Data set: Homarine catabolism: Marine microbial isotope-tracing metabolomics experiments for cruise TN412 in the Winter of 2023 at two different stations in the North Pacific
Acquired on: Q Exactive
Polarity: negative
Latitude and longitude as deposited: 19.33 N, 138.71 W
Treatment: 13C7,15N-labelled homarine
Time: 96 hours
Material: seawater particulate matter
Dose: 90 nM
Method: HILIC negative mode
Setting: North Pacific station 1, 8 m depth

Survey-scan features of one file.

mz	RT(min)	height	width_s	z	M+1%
119.043	1.67	5.0e4	19	-	-
215.010	1.67	4.9e4	23	-	-
313.145	1.68	5.3e4	13	-	-
215.094	1.68	4.5e4	29	-	-
89.042	1.73	1.2e5	9	-	-
114.935	1.73	5.0e4	17	-	-
73.016	1.73	4.7e4	5	-	-
177.092	1.75	1.8e5	6	-	-
288.255	1.75	1.5e5	22	1	29
271.086	1.75	5.9e4	7	-	-
199.098	1.75	4.8e4	28	-	-
122.967	1.76	5.1e4	32	-	-
96.959	1.79	5.4e4	7	-	-
160.084	1.79	4.7e4	7	-	-
143.107	1.81	3.0e5	7	-	-
61.017	1.81	2.4e5	10	-	-
319.140	1.81	2.4e5	9	-	-
179.034	1.81	1.0e5	6	-	-
119.048	1.82	6.4e4	7	-	-
129.045	1.82	5.2e4	35	-	-
206.046	1.82	5.1e4	19	-	-
172.051	1.82	5.0e4	25	-	-
93.019	1.82	4.8e4	15	-	-
156.056	1.84	1.4e5	26	-	-
108.039	1.84	1.3e5	11	-	-
148.062	1.84	1.3e5	26	-	-
172.070	1.84	5.9e4	16	-	-
152.082	1.84	5.2e4	25	-	-
148.070	1.84	4.7e4	29	-	-
214.969	1.85	2.1e5	6	-	-
214.081	1.85	1.0e5	19	-	-
237.089	1.85	8.0e4	38	-	-
216.965	1.85	7.4e4	6	-	-
122.054	1.85	6.3e4	10	-	-
214.109	1.85	5.4e4	26	-	-
165.041	1.85	5.2e4	6	-	-
114.935	1.87	5.2e4	12	-	-
126.066	1.87	4.5e4	16	-	-
177.078	1.88	3.9e5	14	-	-
94.040	1.88	1.3e5	11	-	-
119.035	1.88	8.4e4	17	-	-
165.019	1.88	7.3e4	7	-	-
107.060	1.88	6.9e4	34	-	-
92.013	1.88	5.1e4	8	-	-
64.018	1.88	5.1e4	9	-	-
160.070	1.88	5.0e4	35	-	-
135.038	1.88	4.9e4	10	-	-
257.116	1.88	4.5e4	8	-	-
80.024	1.88	4.5e4	16	-	-
61.001	1.90	3.9e5	36	-	-
61.027	1.90	6.3e4	19	-	-
178.073	1.90	5.0e4	22	-	-
180.077	1.93	7.0e4	37	-	-
251.105	1.93	6.7e4	25	-	-
170.047	1.93	6.2e4	31	-	-
73.016	1.93	4.6e4	13	-	-
202.073	1.94	2.0e5	15	-	-
160.062	1.94	1.6e5	16	-	-
188.057	1.94	1.2e5	14	-	-
61.003	1.94	1.0e5	10	-	-
166.062	1.94	1.0e5	50	-	-
197.082	1.94	9.6e4	9	-	-
149.082	1.94	8.8e4	16	-	-
131.043	1.94	7.9e4	40	-	-
277.156	1.94	7.7e4	16	-	-
187.098	1.94	5.6e4	14	-	-
171.138	1.94	5.2e4	10	-	-
187.081	1.94	4.7e4	10	-	-
232.084	1.94	4.5e4	8	-	-
76.987	1.96	2.6e5	17	-	-
117.020	1.96	1.3e5	7	-	-
135.044	1.96	1.1e5	8	-	-
131.061	1.96	7.4e4	45	-	-
223.074	1.96	7.4e4	16	-	-
147.056	1.96	7.0e4	56	-	-
158.911	1.96	6.0e4	6	-	-
160.911	1.96	5.9e4	5	-	-
176.046	1.96	4.7e4	15	-	-
129.091	1.97	1.6e5	5	-	-
242.176	2.00	4.2e5	8	-	-
243.172	2.00	2.0e5	11	-	-
155.036	2.03	9.4e4	42	-	-
145.086	2.03	9.0e4	5	-	-
148.070	2.03	5.8e4	8	-	-
329.125	2.03	5.7e4	6	-	-
112.985	2.03	5.4e4	7	-	-
207.089	2.03	4.9e4	4	-	-
243.179	2.05	6.6e4	8	-	-
224.094	2.05	6.2e4	35	-	-
113.035	2.06	1.0e5	28	-	-
227.093	2.06	8.1e4	5	-	-
129.055	2.08	1.1e5	11	-	-
112.039	2.08	6.2e4	27	-	-
176.094	2.08	5.5e4	40	-	-
96.959	2.08	5.0e4	12	-	-
214.109	2.08	4.8e4	11	-	-
61.017	2.10	1.9e5	11	-	-
122.071	2.10	1.4e5	18	-	-
108.032	2.10	6.1e4	13	-	-
132.039	2.10	5.5e4	18	-	-
164.057	2.10	5.0e4	22	-	-
179.034	2.11	1.1e5	6	-	-
114.935	2.11	4.6e4	15	-	-
224.985	2.13	1.8e5	6	-	-
261.128	2.13	1.0e5	9	-	-
105.055	2.13	7.0e4	6	-	-
61.027	2.13	6.7e4	29	-	-
226.110	2.13	5.4e4	18	-	-
91.021	2.14	3.6e5	4	-	-
154.087	2.14	1.1e5	7	-	-
193.108	2.14	7.3e4	6	-	-
199.007	2.14	7.1e4	5	-	-
160.070	2.14	4.9e4	15	-	-
146.024	2.14	4.9e4	15	-	-
473.283	2.14	4.5e4	17	-	-
300.182	2.16	1.5e5	8	-	-
171.102	2.16	1.1e5	16	-	-
263.140	2.16	6.3e4	7	-	-
175.098	2.16	5.6e4	30	-	-
135.067	2.17	3.1e5	15	-	-
119.060	2.17	2.9e5	15	-	-
213.089	2.17	2.2e5	56	-	-
190.073	2.17	2.2e5	15	-	-
107.037	2.17	2.1e5	11	-	-
225.089	2.17	1.9e5	15	-	-
119.024	2.17	1.8e5	15	-	-
158.072	2.17	1.7e5	14	-	-
200.094	2.17	1.7e5	15	-	-
110.043	2.17	1.7e5	13	-	-
104.024	2.17	1.6e5	14	-	-
108.039	2.17	1.5e5	14	-	-
174.067	2.17	1.5e5	18	-	-
169.051	2.17	1.3e5	6	-	-
134.059	2.17	1.2e5	5	-	-
243.100	2.17	1.0e5	6	-	-
283.119	2.17	9.9e4	7	-	-
137.024	2.17	9.8e4	5	-	-
138.019	2.17	9.7e4	10	-	-
255.100	2.17	8.7e4	16	-	-
146.046	2.17	8.1e4	12	-	-
112.051	2.17	8.1e4	18	-	-
132.019	2.17	7.6e4	12	-	-
141.066	2.17	7.2e4	26	-	-
164.065	2.17	7.0e4	32	-	-
158.035	2.17	7.0e4	57	-	-
187.098	2.17	6.9e4	17	-	-
172.070	2.17	6.7e4	17	-	-
252.101	2.17	6.6e4	19	-	-
119.043	2.17	6.1e4	18	-	-
134.054	2.17	6.1e4	63	-	-
83.043	2.17	5.9e4	14	-	-
179.093	2.17	5.9e4	48	-	-
66.017	2.17	5.9e4	10	-	-
80.024	2.17	5.5e4	5	-	-
126.066	2.17	5.2e4	9	-	-
205.073	2.17	5.1e4	41	-	-
177.041	2.17	4.6e4	21	-	-
172.051	2.17	4.6e4	24	-	-
115.075	2.19	4.4e5	4	-	-
229.156	2.19	2.6e5	8	-	-
146.072	2.20	3.6e5	19	1	12
171.012	2.20	2.6e5	4	-	-
92.021	2.20	2.5e5	5	-	-
93.000	2.20	1.9e5	4	-	-
185.083	2.20	1.9e5	40	-	-
93.018	2.20	1.7e5	5	-	-
305.125	2.20	9.8e4	4	-	-
110.071	2.20	6.9e4	23	-	-
300.193	2.20	6.8e4	6	-	-
108.044	2.20	6.5e4	13	-	-
375.130	2.20	5.5e4	7	-	-
187.062	2.22	1.6e5	15	-	-
137.035	2.22	1.4e5	28	-	-
147.030	2.22	9.2e4	18	-	-
157.086	2.22	9.1e4	6	-	-
330.204	2.22	9.0e4	5	-	-
328.213	2.22	7.9e4	5	-	-
223.074	2.22	6.8e4	15	-	-
163.602	2.22	6.3e4	5	-	-
82.048	2.22	5.0e4	14	-	-
135.044	2.23	3.1e5	4	-	-
199.061	2.23	1.4e5	6	-	-
226.073	2.23	4.9e4	23	-	-
101.060	2.25	2.1e5	10	-	-
233.103	2.25	1.9e5	5	-	-
135.970	2.26	7.4e4	19	-	-
242.105	2.28	7.0e4	54	-	-
176.046	2.28	6.1e4	15	-	-
182.047	2.28	5.9e4	13	-	-
97.003	2.28	5.7e4	62	-	-
89.023	2.28	5.5e4	44	-	-
135.038	2.28	4.8e4	8	-	-
128.034	2.28	4.5e4	15	-	-
74.993	2.29	3.9e5	20	-	-
98.955	2.29	8.4e4	12	-	-
99.055	2.29	6.0e4	28	-	-
116.034	2.29	5.4e4	19	-	-
265.130	2.31	6.4e4	10	-	-
90.970	2.31	5.2e4	17	-	-
209.045	2.32	9.7e4	7	-	-
